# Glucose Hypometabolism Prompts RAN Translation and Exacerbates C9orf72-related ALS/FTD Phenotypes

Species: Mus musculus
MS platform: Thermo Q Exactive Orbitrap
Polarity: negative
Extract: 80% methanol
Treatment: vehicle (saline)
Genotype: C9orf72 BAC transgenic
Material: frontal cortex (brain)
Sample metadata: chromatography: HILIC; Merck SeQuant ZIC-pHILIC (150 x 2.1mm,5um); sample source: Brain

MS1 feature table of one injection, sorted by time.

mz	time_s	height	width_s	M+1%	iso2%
79.957	888	1.5e4	9	-	-
312.891	890	1.4e5	20	-	-
328.044	890	8.8e4	12	-	-
390.913	890	5.6e4	11	-	-
139.970	890	4.8e4	12	-	-
390.868	890	3.0e4	19	-	-
89.002	890	1.8e4	24	-	-
235.913	890	1.7e4	17	-	-
270.934	891	2.7e4	20	-	-
414.876	891	2.4e4	24	-	-
426.890	891	2.2e4	17	-	-
254.884	891	1.9e4	20	-	-
200.986	893	5.6e4	17	-	-
331.901	893	2.6e4	20	-	-
175.946	893	2.1e4	25	-	-
176.936	893	1.9e4	67	-	-
307.080	894	7.2e4	23	-	-
276.931	894	4.9e4	145	-	-
484.879	894	4.2e4	24	-	-
525.019	894	3.6e4	16	-	-
310.902	894	3.3e4	20	-	-
308.072	894	3.1e4	24	-	-
388.892	894	1.7e4	33	-	-
292.891	894	1.6e4	16	-	-
404.131	895	6.5e4	12	-	-
125.900	895	3.4e4	12	-	-
219.051	895	2.6e4	17	-	-
474.842	895	2.6e4	16	-	-
122.025	897	1.7e5	9	-	-
358.054	897	1.5e5	12	15	-
210.931	897	3.6e4	20	-	-
396.865	897	1.9e4	25	-	-
562.856	897	1.5e4	13	-	-
319.063	898	2.2e5	13	10	6
208.934	898	8.2e4	20	-	-
241.086	898	3.4e4	18	-	-
313.186	898	2.2e4	12	-	-
230.997	898	1.6e4	8	-	-
227.101	899	9.4e4	18	-	-
235.953	899	4.6e4	13	-	-
254.982	899	2.7e4	17	-	-
408.891	899	1.8e4	50	-	-
125.900	900	3.4e4	22	-	-
292.946	900	2.1e4	24	-	-
189.040	902	4.9e4	21	-	-
138.031	902	2.2e4	115	-	-
128.031	902	2.0e4	27	-	-
169.050	902	1.8e4	217	-	-
145.025	902	1.6e4	10	-	-
135.050	903	2.2e4	153	-	-
141.056	903	2.0e4	205	-	-
150.056	904	3.0e4	256	-	-
121.041	904	1.8e4	84	-	-
258.921	906	4.8e4	123	-	-
265.057	906	2.5e4	17	-	-
271.105	906	2.4e4	204	-	-
262.057	906	2.0e4	10	-	-
144.038	906	1.6e4	23	-	-
85.029	907	2.1e5	16	-	-
340.923	907	3.5e4	146	-	-
304.061	907	3.1e4	22	-	-
135.031	907	2.9e4	20	-	-
238.108	907	1.7e4	17	-	-
418.901	907	1.6e4	93	-	-
191.004	908	5.0e4	26	-	-
217.016	908	2.6e4	31	-	-
295.003	908	2.1e4	16	-	-
191.007	910	8.6e4	21	-	-
273.010	910	4.5e4	22	-	-
172.950	910	1.8e4	13	-	-
310.966	910	1.6e4	17	-	-
151.026	910	1.5e4	30	-	-
174.992	911	6.1e4	299	-	-
151.051	911	5.6e4	329	-	-
213.002	911	5.1e4	16	-	-
150.002	911	3.6e4	322	-	-
310.978	911	3.0e4	19	-	-
220.082	911	1.7e4	146	-	-
192.014	911	1.5e4	41	-	-
115.015	912	2.5e4	257	-	-
119.001	912	2.1e4	104	-	-
273.023	912	2.0e4	17	-	-
165.056	912	1.9e4	253	-	-
191.304	912	1.6e4	10	-	-
112.012	913	8.7e4	36	-	-
449.951	913	6.2e4	25	-	-
166.054	913	5.1e4	264	-	-
125.900	913	3.5e4	19	-	-
96.987	913	2.0e4	10	-	-
172.061	913	2.0e4	155	-	-
152.996	913	2.0e4	66	-	-
232.988	913	1.8e4	17	-	-
163.015	913	1.6e4	9	-	-
293.997	915	2.2e5	35	-	-
450.948	915	2.1e5	30	22	-
150.019	915	3.1e4	164	-	-
135.031	915	2.7e4	5	-	-
88.012	915	1.9e4	9	-	-
488.905	915	1.5e4	40	-	-
191.089	916	1.1e5	28	-	-
